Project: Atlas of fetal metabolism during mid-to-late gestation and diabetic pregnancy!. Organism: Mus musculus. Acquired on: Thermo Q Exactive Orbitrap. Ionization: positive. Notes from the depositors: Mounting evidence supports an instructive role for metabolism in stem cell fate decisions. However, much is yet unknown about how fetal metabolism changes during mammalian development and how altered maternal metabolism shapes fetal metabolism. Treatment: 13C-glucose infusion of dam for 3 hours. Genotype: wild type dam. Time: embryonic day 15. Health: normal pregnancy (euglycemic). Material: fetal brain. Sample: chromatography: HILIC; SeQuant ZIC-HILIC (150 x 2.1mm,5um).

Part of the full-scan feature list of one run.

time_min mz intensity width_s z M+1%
12.33 827.1965 1.9e4 13 - -
12.33 262.0500 1.7e4 30 - -
12.33 833.2058 1.4e4 20 - -
12.33 299.3049 1.3e4 23 - -
12.33 262.1430 1.2e4 50 - -
12.33 310.0863 9.9e3 37 - -
12.33 172.1694 7.7e3 44 - -
12.38 492.1815 2.3e5 16 1 19
12.38 789.2503 1.7e5 16 1 35
12.38 276.0708 1.6e5 16 1 13
12.38 353.1183 1.6e5 16 - -
12.38 986.1942 1.3e5 16 1 43
12.38 194.0445 1.1e5 16 - -
12.38 256.1650 1.1e5 479 1 14
12.38 73.9025 9.0e4 13 - -
12.38 286.0552 8.6e4 16 1 17
12.38 212.1053 8.5e4 67 - -
12.38 147.1581 8.1e4 26 - -
12.38 258.0603 6.6e4 16 - -
12.38 981.2403 5.7e4 13 - -
12.38 397.1082 5.7e4 16 - -
12.38 571.1197 5.1e4 16 - -
12.38 643.1451 5.0e4 16 - -
12.38 326.0894 5.0e4 16 - -
12.38 130.0496 4.2e4 30 - -
12.38 212.1092 4.0e4 40 - -
12.38 876.2131 3.7e4 16 - -
12.38 212.1353 3.2e4 47 - -
12.38 80.5182 2.9e4 16 - -
12.38 73.3519 2.9e4 13 - -
12.38 327.0929 2.9e4 16 - -
12.38 710.0764 2.9e4 30 - -
12.38 240.0498 2.1e4 13 - -
12.38 629.1587 2.1e4 17 - -
12.38 176.0339 2.1e4 13 - -
12.38 74.0140 2.1e4 13 - -
12.38 348.0717 1.9e4 23 - -
12.38 667.1047 1.8e4 17 - -
12.38 87.0073 1.8e4 20 - -
12.38 621.1924 1.6e4 34 - -
12.38 743.1037 1.3e4 13 - -
12.38 84.0438 1.2e4 13 - -
12.38 213.0157 9.6e3 57 - -
12.38 225.1228 9.6e3 23 - -
12.38 171.0884 8.8e3 174 - -
12.38 226.1071 8.7e3 63 - -
12.44 212.1279 1.3e5 30 1 8
12.44 385.0718 1.2e5 30 1 25
12.44 681.0994 1.2e5 16 1 22
12.44 322.1385 9.7e4 20 - -
12.44 212.0551 6.9e4 23 - -
12.44 322.2245 6.4e4 16 - -
12.44 687.1097 5.9e4 23 1 35
12.44 533.1635 5.9e4 20 - -
12.44 382.1995 2.6e4 26 - -
12.44 342.2017 2.4e4 20 - -
12.44 344.0360 1.8e4 20 - -
12.44 344.1272 1.7e4 17 - -
12.44 166.0495 1.6e4 23 - -
12.44 512.1305 1.3e4 23 - -
12.44 422.0351 1.2e4 20 - -
12.44 201.1593 1.2e4 71 - -
12.44 415.2103 1.1e4 217 - -
12.44 171.0534 1.1e4 26 - -
12.44 384.2205 1.1e4 27 - -
12.44 194.0798 1.0e4 33 - -
12.44 118.1003 1.0e4 74 - -
12.44 122.0601 8.0e3 279 - -
12.50 496.1874 7.5e4 17 - -
12.55 366.0398 1.1e5 33 1 15
12.55 212.1301 1.1e5 43 1 10
12.55 212.0633 9.5e4 37 - -
12.55 401.0493 6.2e4 30 - -
12.55 407.0540 4.9e4 30 1 28
12.55 382.0137 2.2e4 23 - -
12.55 464.0034 1.8e4 23 - -
12.55 703.0756 1.7e4 23 - -
12.55 459.0480 1.3e4 27 - -
12.55 173.1284 1.1e4 364 - -
12.55 160.1078 1.0e4 135 - -
12.55 180.1016 9.9e3 44 - -
12.55 195.0649 7.4e3 241 - -
12.61 386.2058 2.2e5 24 1 18
12.61 175.1107 2.0e5 20 - -
12.61 175.0904 1.8e5 30 1 12
12.61 175.1257 1.6e5 27 - -
12.61 178.1287 8.1e4 31 - -
12.61 175.1088 7.0e4 27 - -
12.61 175.1069 6.6e4 20 - -
12.61 175.1339 5.4e4 31 - -
12.61 70.0651 4.4e4 20 - -
12.61 518.1715 3.5e4 20 - -
12.61 130.0974 3.0e4 31 - -
12.61 388.0215 2.9e4 23 - -
12.61 179.1317 2.1e4 27 - -
12.61 429.0360 1.8e4 23 - -
12.61 442.0220 1.7e4 30 - -
12.61 242.1575 9.6e3 71 - -
12.61 74.0235 8.1e3 34 - -
12.61 196.1177 7.8e3 144 - -
12.66 158.0922 1.6e5 31 1 8
12.66 219.1083 4.7e4 24 - -
12.66 423.0311 2.7e4 30 - -
12.66 253.0958 2.1e4 20 - -
12.66 157.1083 1.4e4 27 - -
12.66 330.0723 1.2e4 72 - -
12.66 87.0788 1.0e4 24 - -
12.66 447.3456 6.4e3 27 - -
12.72 175.1269 2.0e5 27 - -
12.72 175.1417 1.3e5 21 1 20
12.72 238.1143 7.4e4 24 - -
12.72 254.0919 3.0e4 27 - -
12.72 349.2298 2.3e4 14 - -
12.72 295.0771 2.0e4 17 - -
12.72 213.0743 1.7e4 24 - -
12.72 371.2117 1.3e4 14 - -
12.72 240.1120 1.1e4 17 - -
12.72 213.0646 9.8e3 41 - -
12.72 82.0143 9.4e3 160 - -
12.72 179.0903 8.9e3 17 - -
12.72 187.1324 8.6e3 31 - -
12.78 123.0404 1.5e5 407 - -
12.78 219.0825 6.4e4 27 - -
12.78 237.0806 3.5e4 24 - -
12.78 165.0674 2.9e4 229 - -
12.78 165.0703 1.3e4 226 - -
12.78 157.0284 1.2e4 251 - -
12.78 186.1236 8.5e3 121 - -
12.78 146.1174 7.9e3 262 - -
12.78 117.1388 7.5e3 241 - -
12.78 190.9572 6.3e3 224 - -
12.78 169.0858 6.2e3 217 - -
12.78 225.1226 6.1e3 165 - -
12.78 142.1226 5.5e3 245 - -
12.83 201.9726 1.5e4 171 - -
12.83 185.1169 1.0e4 132 - -
12.83 167.1469 9.0e3 85 - -
12.83 92.0710 8.2e3 171 - -
12.83 621.4418 8.1e3 31 - -
12.83 158.0962 8.0e3 171 - -
12.83 176.9614 7.7e3 87 - -
12.89 139.0178 1.6e5 437 1 6
12.89 175.1313 3.3e4 37 - -
12.89 275.0904 2.8e4 178 - -
12.89 125.0379 2.1e4 367 - -
12.89 216.1230 8.9e3 234 - -
12.89 318.9380 5.9e3 55 - -
12.95 164.0667 2.3e5 385 - -
12.95 180.0442 4.5e4 411 - -
12.95 166.0974 7.4e3 214 - -
12.95 99.0557 6.6e3 248 - -
12.95 138.0661 6.0e3 221 - -
12.95 180.9040 5.8e3 13 - -
13.01 142.9480 5.0e4 227 - -
13.01 166.0643 3.7e4 375 - -
13.01 189.1048 3.6e4 23 - -
13.01 252.1627 2.6e4 27 - -
13.01 274.0564 2.0e4 203 - -
13.01 218.9839 1.7e4 178 - -
13.01 189.1482 1.3e4 41 - -
13.01 239.9320 8.5e3 210 - -
13.01 118.0727 7.7e3 41 - -
13.01 173.1168 7.6e3 265 - -
13.01 158.9218 7.3e3 165 - -
13.01 150.0760 7.0e3 245 - -
13.01 167.1065 7.0e3 238 - -
13.01 246.2424 5.8e3 27 - -
13.06 144.1130 3.8e4 30 - -
13.06 189.0630 3.2e4 23 - -
13.06 189.1416 1.7e4 27 - -
13.06 400.2223 1.7e4 27 - -
13.06 252.1298 1.7e4 23 - -
13.06 221.0168 1.2e4 203 - -
13.06 189.1698 1.2e4 27 - -
13.06 172.1078 1.1e4 23 - -
13.06 189.0974 9.3e3 30 - -
13.06 233.0983 9.3e3 20 - -
13.06 124.0039 8.0e3 214 - -
13.06 391.9598 7.5e3 73 - -
13.06 396.9149 7.5e3 66 - -
13.06 178.9027 7.4e3 55 - -
13.06 286.2007 5.9e3 87 - -
13.06 354.0351 5.8e3 62 - -
13.06 153.0908 5.5e3 210 - -
13.06 118.0908 5.3e3 116 - -
13.12 190.1315 6.8e4 27 - -
13.12 212.0638 4.3e4 20 - -
13.12 211.1165 3.5e4 27 - -
13.12 163.0327 2.6e4 224 - -
13.12 198.1233 8.8e3 258 - -
13.12 251.0960 8.5e3 16 - -
13.12 709.9326 7.6e3 30 - -
13.12 112.0508 5.8e3 154 - -
13.12 157.0857 5.7e3 218 - -
13.12 205.0041 5.7e3 91 - -
13.12 152.0704 5.3e3 41 - -
13.17 189.2028 5.5e4 20 - -
13.17 189.0664 4.5e4 20 - -
13.17 203.0064 3.6e4 147 - -
13.17 189.1433 3.3e4 20 - -
13.17 124.0412 2.1e4 330 - -
13.17 220.9249 1.3e4 161 - -
13.17 313.9826 7.7e3 147 - -
13.17 215.0159 6.8e3 112 - -
13.17 171.1722 5.7e3 116 - -
13.17 244.0330 5.6e3 122 - -
13.17 198.9431 5.4e3 59 - -
13.17 216.1594 5.0e3 180 - -
13.17 200.2008 4.9e3 66 - -
13.23 223.9540 1.5e4 210 - -
13.23 242.9990 1.3e4 126 - -
13.23 322.9093 8.5e3 59 - -
13.23 212.0675 7.7e3 45 - -
13.23 400.8860 7.7e3 58 - -
13.23 201.1233 5.7e3 70 - -
13.23 144.1382 5.5e3 183 - -
13.23 103.0870 4.9e3 200 - -
13.28 451.1185 5.8e4 20 1 28
13.28 473.1009 2.3e4 20 1 27
13.28 189.1274 2.2e4 17 - -
13.28 270.1805 6.9e3 144 - -
13.28 173.1364 4.8e3 117 - -
13.28 161.1283 4.4e3 35 - -
13.34 462.1450 4.1e3 21 - -
13.40 299.3048 9.0e3 119 - -
13.45 126.0526 6.6e3 39 - -
13.45 342.2013 5.3e3 70 - -
13.45 153.1272 4.9e3 184 - -
13.51 180.0616 1.5e4 189 - -
13.51 277.0944 7.4e3 204 - -
13.51 221.0882 4.6e3 64 - -
13.51 269.0100 4.1e3 35 - -
13.58 291.0680 1.8e4 189 - -
13.58 312.9996 1.0e4 189 - -
13.58 223.9861 9.6e3 193 - -
13.58 274.1755 4.2e3 32 - -
13.58 153.9576 4.0e3 46 - -
13.63 217.9498 1.5e4 189 - -
13.63 179.0274 1.2e4 189 - -
13.63 267.9761 7.0e3 186 - -
13.63 196.0392 5.3e3 127 - -
13.69 203.0525 8.6e3 194 - -
13.75 137.9802 6.6e3 182 - -
13.75 155.9816 4.8e3 145 - -
13.75 204.1595 4.0e3 50 - -
13.81 141.0508 6.0e4 241 - -
13.81 212.0537 1.8e4 99 - -
13.81 118.1204 9.1e3 272 - -
13.81 344.9278 8.2e3 25 - -
13.81 104.0435 6.5e3 42 - -
13.81 300.8433 6.3e3 18 - -
13.81 100.0247 5.8e3 194 - -
13.81 325.8839 5.4e3 14 - -
13.81 161.0920 5.2e3 151 - -
13.81 185.1536 4.4e3 50 - -
13.87 257.9322 1.9e5 25 - -
13.87 274.9587 6.8e4 25 - -
13.87 262.8876 5.5e4 29 - -
13.87 279.9142 3.4e4 25 - -
13.87 284.8695 2.7e4 25 - -
13.87 325.8955 8.6e3 21 - -
13.87 360.9054 8.5e3 21 - -
13.87 320.9277 8.0e3 21 - -
13.87 366.9098 7.7e3 29 - -
13.87 306.8515 7.6e3 21 - -
13.87 469.0197 4.9e3 14 - -
13.93 212.0637 4.2e4 39 - -
13.93 123.0072 7.5e3 221 - -
13.93 621.3179 7.0e3 46 - -
13.93 303.9018 4.9e3 25 - -
13.99 212.0119 6.2e4 18 - -
13.99 104.0824 6.4e3 144 - -
13.99 328.9773 4.9e3 89 - -
14.04 143.0701 4.2e3 60 - -
14.11 337.8982 1.1e5 25 - -
14.11 354.9248 9.1e4 25 - -
14.11 342.8537 2.9e4 25 - -
14.11 359.8801 2.8e4 25 - -
14.11 364.8355 2.2e4 25 - -
14.11 400.8953 1.5e4 22 - -
14.11 143.0483 9.2e3 224 - -
14.11 171.0884 6.2e3 21 - -
14.17 212.0602 5.6e4 39 - -
14.17 212.1313 3.0e4 11 - -
14.17 118.0726 7.4e3 173 - -
14.17 386.8171 7.1e3 21 - -
14.17 709.9328 7.1e3 29 - -
14.17 104.0594 6.9e3 89 - -
14.17 416.8720 5.8e3 18 - -
14.17 274.9310 5.4e3 74 - -
14.17 288.2526 4.6e3 57 - -
14.22 240.9976 8.5e3 176 - -
14.22 142.0517 7.6e3 207 - -
14.22 179.0103 6.9e3 204 - -
14.29 190.1437 5.8e3 176 - -
14.29 230.1743 4.2e3 39 - -
14.34 197.0084 2.0e4 193 - -
14.34 113.0712 5.2e3 197 - -
14.34 244.9329 4.2e3 28 - -
14.40 87.0445 4.4e3 92 - -
14.46 437.9241 8.1e3 161 - -
14.46 342.1692 4.2e3 103 - -
14.46 226.1795 4.1e3 25 - -
14.52 380.1905 4.3e3 85 - -
14.58 212.1154 1.4e4 64 - -
14.58 177.0545 5.6e3 190 - -
14.58 271.2261 4.7e3 29 - -
14.58 213.1231 4.2e3 106 - -
14.58 331.9437 3.8e3 25 - -
14.64 261.1204 2.9e4 225 - -
14.64 434.8911 1.7e4 32 - -
14.64 452.8802 7.6e3 124 - -
14.64 206.1023 6.2e3 214 - -
14.70 373.9442 9.9e3 145 - -
14.70 277.9569 9.2e3 169 - -
14.70 497.8868 9.1e3 21 - -
14.70 212.1223 8.5e3 67 - -
14.70 417.8645 6.8e3 18 - -
14.70 199.0145 5.0e3 131 - -
14.70 322.9094 4.6e3 35 - -
14.76 212.1782 5.3e4 21 - -
14.76 346.9811 2.1e4 162 - -
14.76 352.9709 5.1e3 29 - -
14.82 212.1310 3.5e4 29 - -
14.82 212.1172 1.5e4 35 - -
14.82 116.0021 5.7e3 162 - -
14.82 185.1536 4.2e3 29 - -
14.88 212.0864 4.6e4 201 - -
14.88 233.9673 1.1e4 138 - -
14.88 256.9830 6.4e3 186 - -
14.88 311.9441 6.2e3 96 - -
14.88 237.0008 5.5e3 92 - -
14.93 212.0136 6.3e4 71 1 8
14.93 375.9365 1.5e4 179 - -
14.93 239.9638 1.4e4 207 - -
14.93 269.0039 8.7e3 124 - -
14.93 453.9019 7.0e3 138 - -
14.93 220.1325 5.5e3 155 - -
14.93 432.8863 5.4e3 113 - -
14.93 545.9981 5.0e3 74 - -
14.93 118.0820 5.0e3 186 - -
14.93 175.1077 5.0e3 74 - -
14.93 170.1287 4.5e3 53 - -
14.93 140.9589 3.9e3 32 - -
15.00 257.1527 3.5e4 156 - -
15.00 212.0747 1.3e4 67 - -
15.00 290.0340 1.1e4 214 - -
15.00 370.9812 1.1e4 135 - -
15.00 284.9875 6.6e3 168 - -
15.00 286.2008 4.6e3 92 - -
15.00 153.9577 4.4e3 42 - -
15.00 447.3460 4.3e3 17 - -
15.00 347.9807 3.6e3 28 - -
15.05 193.0946 4.9e4 200 - -
15.05 212.0501 1.2e4 39 - -
15.05 112.0759 4.9e3 21 - -
15.05 118.0908 4.3e3 32 - -
15.05 400.8852 4.1e3 28 - -
15.05 164.0081 3.9e3 25 - -
15.11 275.9775 5.9e3 142 - -
15.11 454.8686 4.3e3 56 - -
15.17 251.9777 1.7e4 156 - -
15.17 403.9369 9.4e3 158 - -
15.17 280.9832 8.2e3 183 - -
15.17 294.0247 5.4e3 99 - -
15.17 375.9246 4.4e3 32 - -
15.17 328.9777 4.2e3 28 - -
15.23 378.8998 1.4e4 134 - -
15.23 245.0195 6.1e3 124 - -
15.23 223.9798 4.8e3 78 - -
15.29 250.9937 2.4e4 159 - -
15.29 195.0050 6.4e3 155 - -
15.29 392.2865 4.9e3 148 - -
15.29 219.9708 4.4e3 28 - -
15.29 235.9774 4.3e3 36 - -
15.35 198.0008 2.7e4 170 - -
15.35 351.9366 2.3e4 163 - -
15.35 325.9599 6.5e3 135 - -
15.35 240.0478 6.3e3 120 - -
15.35 337.9398 6.3e3 117 - -
15.35 178.9028 6.2e3 127 - -
15.35 437.8985 5.4e3 109 - -
15.35 199.9797 5.0e3 106 - -
15.35 220.1772 4.1e3 28 - -
15.35 150.0265 4.1e3 46 - -
15.41 212.1782 4.4e4 28 - -
15.41 213.0944 2.4e4 53 - -
15.41 274.9933 2.1e4 152 - -
15.41 202.0684 1.6e4 204 - -
15.41 174.0008 1.4e4 145 - -
15.41 247.9825 1.0e4 155 - -
15.41 195.9740 9.1e3 210 - -
15.41 304.9362 7.8e3 190 - -
15.41 257.9668 6.3e3 120 - -
15.41 216.0479 6.2e3 145 - -
15.41 419.9141 5.9e3 92 - -
15.41 102.0133 4.9e3 95 - -
15.41 185.1536 4.2e3 50 - -
15.46 297.9595 2.6e4 159 - -
15.46 173.0168 1.2e4 145 - -
